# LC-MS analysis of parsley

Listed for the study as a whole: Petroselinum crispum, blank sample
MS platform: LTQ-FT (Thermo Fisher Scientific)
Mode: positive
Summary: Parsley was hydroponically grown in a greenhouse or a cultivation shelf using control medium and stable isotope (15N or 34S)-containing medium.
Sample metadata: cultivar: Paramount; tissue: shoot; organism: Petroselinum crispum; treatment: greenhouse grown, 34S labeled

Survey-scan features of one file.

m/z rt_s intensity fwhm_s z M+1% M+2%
363.165 2542 3.9e4 16 1 19 -
472.275 2542 3.4e4 14 - - -
551.213 2542 3.3e4 12 1 43 -
400.254 2544 7.4e4 16 1 17 -
765.224 2544 6.0e4 16 1 43 -
690.638 2544 3.3e4 18 - - -
455.249 2544 3.2e4 16 1 22 -
443.191 2544 2.8e4 14 1 22 -
804.330 2544 2.6e4 12 1 48 -
581.587 2544 2.5e4 25 - - -
281.138 2546 5.2e4 18 1 12 -
581.593 2546 4.5e4 16 - - -
526.204 2546 4.2e4 18 - - -
650.013 2546 4.0e4 18 - - -
613.905 2546 3.8e4 23 - - -
942.326 2546 2.9e4 12 1 44 -
552.516 2546 2.9e4 26 - - -
706.120 2546 2.3e4 10 1 55 -
401.181 2548 1.1e5 17 1 21 -
327.107 2548 8.0e4 10 1 16 -
502.286 2548 6.3e4 14 1 20 -
616.260 2548 6.1e4 17 1 30 -
389.217 2548 6.1e4 16 1 19 -
519.186 2548 5.3e4 16 1 26 -
419.191 2548 3.6e4 10 1 18 -
526.188 2548 3.2e4 16 - - -
383.170 2548 2.9e4 17 - - -
869.236 2548 2.8e4 12 1 54 -
349.089 2548 2.8e4 12 - - -
391.284 2548 2.5e4 351 1 37 -
552.496 2548 2.3e4 16 - - -
762.319 2550 1.1e5 17 1 39 15
429.139 2550 3.7e4 15 - - -
411.113 2550 3.3e4 15 - - -
736.682 2550 3.3e4 25 - - -
538.286 2550 3.1e4 13 1 22 -
745.293 2550 2.9e4 17 1 51 -
480.445 2550 2.8e4 23 - - -
581.245 2550 2.7e4 13 3 128 -
508.203 2550 2.6e4 19 - - -
653.208 2552 8.0e4 17 1 39 -
372.165 2552 5.3e4 17 1 17 -
506.187 2552 4.8e4 15 1 33 -
526.215 2552 4.8e4 20 - - -
325.113 2552 3.1e4 17 - - -
445.134 2554 9.3e4 17 1 20 -
581.603 2554 5.1e4 9 - - -
650.022 2554 4.4e4 16 - - -
365.063 2554 4.3e4 22 1 19 -
613.915 2554 4.2e4 17 - - -
489.161 2554 3.1e4 15 1 28 -
552.525 2554 3.0e4 24 - - -
675.190 2554 3.0e4 19 1 46 -
736.693 2554 3.0e4 15 - - -
462.161 2554 2.9e4 17 - - -
419.192 2554 2.8e4 7 - - -
1381.247 2554 2.6e4 26 - - -
344.128 2554 2.5e4 22 - - -
1105.008 2554 2.4e4 28 - - -
672.213 2556 7.3e4 13 1 34 -
843.220 2556 5.6e4 13 1 36 -
526.210 2556 4.7e4 23 - - -
670.218 2556 3.7e4 17 1 27 -
480.452 2556 3.3e4 18 - - -
349.090 2556 2.9e4 12 - - -
346.112 2558 1.1e5 14 1 17 -
344.116 2558 6.0e4 14 1 19 -
492.244 2558 4.6e4 18 1 29 -
643.318 2558 3.3e4 17 1 28 -
534.182 2558 3.0e4 14 - - -
481.208 2558 2.7e4 16 - - -
456.187 2560 1.2e5 14 1 18 -
550.214 2560 5.2e4 14 1 24 -
480.465 2560 3.3e4 20 - - -
552.534 2560 2.9e4 20 - - -
535.275 2560 2.5e4 14 - - -
497.182 2561 5.9e4 14 - - -
473.213 2561 5.9e4 14 1 26 -
423.205 2561 4.4e4 9 - - -
641.172 2563 4.2e4 12 1 28 -
537.125 2563 3.4e4 16 1 27 -
430.301 2565 7.2e4 14 1 20 -
899.247 2565 4.8e4 12 1 35 -
848.392 2565 4.6e4 9 1 41 -
503.307 2565 4.0e4 12 1 24 -
480.474 2565 3.1e4 14 - - -
490.229 2565 2.6e4 26 - - -
581.628 2566 5.1e4 11 - - -
423.199 2566 5.1e4 14 - - -
526.236 2566 4.9e4 16 - - -
613.939 2566 3.9e4 7 - - -
552.546 2566 3.2e4 14 - - -
736.722 2566 3.0e4 7 - - -
1381.312 2566 2.5e4 13 - - -
1105.066 2566 2.4e4 13 - - -
442.041 2566 2.4e4 15 - - -
409.298 2566 2.3e4 15 - - -
829.219 2568 1.2e5 11 1 39 11
541.322 2568 3.7e4 13 1 30 -
425.093 2568 3.4e4 20 - - -
717.261 2568 2.6e4 11 1 35 -
443.191 2570 5.9e4 13 1 26 -
390.176 2570 5.0e4 15 1 23 -
612.250 2570 3.8e4 20 1 36 -
385.186 2570 3.6e4 17 1 22 -
934.393 2570 3.1e4 11 1 40 -
859.215 2570 2.6e4 11 1 42 -
653.282 2572 5.9e4 17 1 33 -
595.224 2572 2.3e4 15 1 33 -
527.229 2574 7.4e4 14 1 20 -
471.262 2574 6.9e4 12 - - -
650.040 2574 4.0e4 34 - - -
561.312 2574 3.5e4 14 - - -
690.665 2574 3.2e4 36 - - -
511.255 2574 3.0e4 14 - - -
736.709 2574 2.8e4 23 - - -
413.108 2576 1.1e5 23 1 19 -
842.237 2576 5.0e4 14 1 34 16
564.193 2576 4.5e4 24 1 22 -
339.108 2576 3.4e4 19 1 26 -
462.273 2576 3.0e4 14 - - -
480.485 2576 2.8e4 12 - - -
633.276 2576 2.7e4 12 - - -
825.209 2576 2.6e4 16 1 38 -
613.946 2576 2.6e4 22 - - -
651.250 2576 2.4e4 12 1 28 -
581.647 2576 2.3e4 8 - - -
586.250 2578 3.9e4 16 1 27 -
526.227 2580 4.3e4 20 - - -
613.928 2580 3.5e4 23 - - -
249.061 2580 2.4e4 18 - - -
896.377 2582 7.1e4 14 1 42 13
287.185 2582 4.5e4 14 - - -
581.617 2582 4.4e4 23 - - -
295.102 2582 3.7e4 28 1 17 -
480.469 2582 3.1e4 23 - - -
700.173 2582 2.6e4 18 1 32 -
449.238 2584 1.1e5 14 1 21 -
892.346 2584 6.7e4 22 1 44 -
551.104 2584 5.2e4 14 1 27 -
460.276 2584 4.1e4 12 1 22 -
946.487 2584 4.1e4 12 1 43 -
591.359 2584 3.5e4 12 1 28 -
566.281 2584 3.2e4 14 1 27 -
978.383 2584 2.9e4 12 1 36 -
513.254 2586 3.6e4 12 - - -
942.456 2588 3.5e4 20 1 42 15
1028.493 2588 2.5e4 14 1 63 -
445.207 2590 4.6e4 28 1 26 -
581.653 2590 2.8e4 10 2 89 -
581.151 2594 9.2e4 14 1 27 -
784.455 2594 5.1e4 10 1 37 -
283.154 2594 4.1e4 24 1 17 -
704.256 2594 3.4e4 14 1 33 -
581.627 2594 3.1e4 12 - - -
526.236 2594 3.0e4 8 - - -
499.181 2594 2.9e4 12 1 31 54
606.240 2596 3.9e4 12 1 27 -
581.608 2596 3.6e4 14 - - -
526.218 2596 3.5e4 22 - - -
650.028 2596 3.2e4 20 - - -
613.918 2596 2.7e4 14 - - -
716.407 2596 2.3e4 12 1 33 -
526.256 2598 4.4e4 14 - - -
581.645 2598 3.9e4 12 - - -
650.077 2598 3.5e4 16 - - -
613.962 2598 3.0e4 18 - - -
552.567 2598 2.5e4 14 - - -
690.705 2598 2.5e4 14 - - -
1000.440 2600 3.4e4 12 1 58 -
738.377 2600 3.1e4 14 1 24 -
369.118 2602 1.2e5 19 1 20 -
341.138 2602 3.9e4 11 1 18 -
827.225 2602 3.2e4 15 1 36 -
699.281 2602 2.9e4 11 1 50 -
526.267 2602 2.9e4 10 - - -
780.293 2602 2.4e4 13 1 29 -
404.155 2604 1.0e5 19 1 20 -
429.139 2604 9.3e4 15 1 16 -
610.235 2604 6.8e4 21 1 24 -
411.129 2604 3.9e4 13 - - -
1058.426 2604 3.6e4 11 1 64 -
482.224 2604 2.7e4 15 - - -
1128.415 2604 2.4e4 11 1 52 31
395.191 2606 4.2e4 20 1 19 -
412.218 2606 3.5e4 17 - - -
581.627 2606 3.0e4 6 - - -
406.244 2606 2.8e4 17 - - -
393.118 2606 2.7e4 15 - - -
526.235 2606 2.7e4 6 - - -
861.434 2608 4.6e4 52 - - -
480.471 2608 3.1e4 32 - - -
660.345 2608 2.7e4 22 - - -
643.318 2609 8.2e4 24 1 34 -
537.327 2609 4.4e4 18 1 29 -
979.274 2609 4.4e4 13 1 49 -
525.234 2609 2.9e4 16 - - -
736.708 2609 2.8e4 11 - - -
548.310 2611 1.0e5 12 1 23 -
344.210 2611 8.0e4 14 1 13 -
